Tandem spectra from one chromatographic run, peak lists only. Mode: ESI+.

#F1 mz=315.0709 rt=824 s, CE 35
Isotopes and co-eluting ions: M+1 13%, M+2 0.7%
152.999; 100 / 296.971; 31 / 170.990; 16 / 127.026; 13 / 154.093; 3

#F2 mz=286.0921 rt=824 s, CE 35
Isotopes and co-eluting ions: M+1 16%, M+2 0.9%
250.064; 100 / 124.051; 79 / 268.124; 69 / 106.056; 23 / 251.127; 15 / 269.151; 13 / 127.104; 8 / 109.023; 8 / 125.051; 6 / 248.280; 4 / 116.059; 4

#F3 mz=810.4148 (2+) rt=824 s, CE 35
736.738; 100 / 802.254; 61 / 680.174; 56 / 737.597; 22 / 1165.466; 17 / 1164.481; 16 / 681.019; 15 / 788.257; 15 / 722.757; 14 / 666.595; 13 / 1222.521; 7 / 1066.520; 7 / 1166.539; 7 / 789.005; 7 / 1065.429; 6 / 665.840; 6 / 1221.550; 6 / 994.415; 4 / 723.571; 4 / 793.204; 4 / 995.393; 3 / 728.533; 3

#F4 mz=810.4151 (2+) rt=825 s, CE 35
736.333; 100 / 680.249; 84 / 737.111; 83 / 1164.493; 27 / 666.094; 23 / 801.749; 19 / 722.584; 18 / 1165.489; 16 / 787.881; 14 / 788.565; 13 / 1065.399; 11 / 1221.505; 11 / 1222.544; 8 / 793.511; 7 / 994.370; 7 / 1066.433; 6 / 728.033; 6 / 1166.464; 5 / 679.457; 5 / 792.725; 5 / 723.651; 4 / 308.164; 4

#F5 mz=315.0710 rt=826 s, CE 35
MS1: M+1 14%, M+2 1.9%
153.011; 100 / 296.986; 27 / 171.029; 14 / 127.106; 12 / 278.974; 4 / 248.793; 3

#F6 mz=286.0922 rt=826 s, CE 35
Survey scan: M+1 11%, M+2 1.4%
250.075; 100 / 124.114; 77 / 268.039; 76 / 106.044; 27 / 269.160; 12 / 251.107; 12 / 109.027; 8 / 127.010; 6 / 125.087; 4 / 116.102; 3

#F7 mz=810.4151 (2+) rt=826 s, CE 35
736.906; 100 / 802.291; 51 / 680.140; 50 / 1165.445; 15 / 722.844; 13 / 1164.460; 13 / 788.237; 13 / 680.994; 10 / 666.509; 9 / 1222.602; 8 / 801.615; 7 / 1065.356; 6 / 1066.454; 6 / 1221.625; 6 / 665.866; 6 / 793.593; 5 / 788.946; 4 / 1166.515; 4 / 728.120; 4 / 994.415; 3 / 736.106; 3 / 995.429; 3

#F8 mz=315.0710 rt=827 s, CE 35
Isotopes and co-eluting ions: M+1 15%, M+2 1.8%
153.016; 100 / 297.040; 25 / 171.031; 14 / 126.989; 10 / 248.730; 4

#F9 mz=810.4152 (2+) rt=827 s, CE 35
736.375; 100 / 737.070; 80 / 679.866; 49 / 680.552; 41 / 801.842; 28 / 1164.380; 28 / 666.105; 20 / 1165.406; 18 / 788.422; 17 / 723.137; 15 / 722.396; 14 / 1065.463; 12 / 1221.531; 12 / 787.785; 12 / 1222.541; 11 / 793.112; 8 / 727.913; 8 / 737.961; 7 / 793.846; 7 / 1166.496; 6 / 994.375; 6 / 681.455; 6

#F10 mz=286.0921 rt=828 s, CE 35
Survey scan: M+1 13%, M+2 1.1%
250.067; 100 / 124.014; 82 / 268.130; 75 / 106.027; 34 / 269.144; 15 / 251.091; 11 / 267.291; 9 / 108.974; 8 / 126.965; 8 / 140.054; 5 / 248.171; 4 / 242.965; 4 / 125.024; 3 / 116.152; 3

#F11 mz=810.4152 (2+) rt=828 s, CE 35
736.635; 100 / 680.564; 46 / 801.802; 34 / 802.524; 29 / 737.465; 26 / 679.814; 24 / 1165.462; 18 / 1164.485; 16 / 722.738; 13 / 666.594; 10 / 788.458; 10 / 665.877; 8 / 1065.457; 8 / 1222.513; 7 / 1221.538; 7 / 787.792; 6 / 1066.426; 6 / 1166.459; 6 / 994.414; 5 / 794.086; 4 / 793.208; 4 / 995.432; 4

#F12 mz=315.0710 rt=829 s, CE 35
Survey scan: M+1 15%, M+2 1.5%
153.008; 100 / 297.055; 22 / 171.022; 15 / 126.979; 8

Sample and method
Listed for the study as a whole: Jatropha curcas, blank sample
Mass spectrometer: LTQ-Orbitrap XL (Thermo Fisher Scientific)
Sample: dev stage: stage 3; organism: Jatropha curcas; tissue: fruit; isolate: KDRI2022_SE15_JC0003
Study: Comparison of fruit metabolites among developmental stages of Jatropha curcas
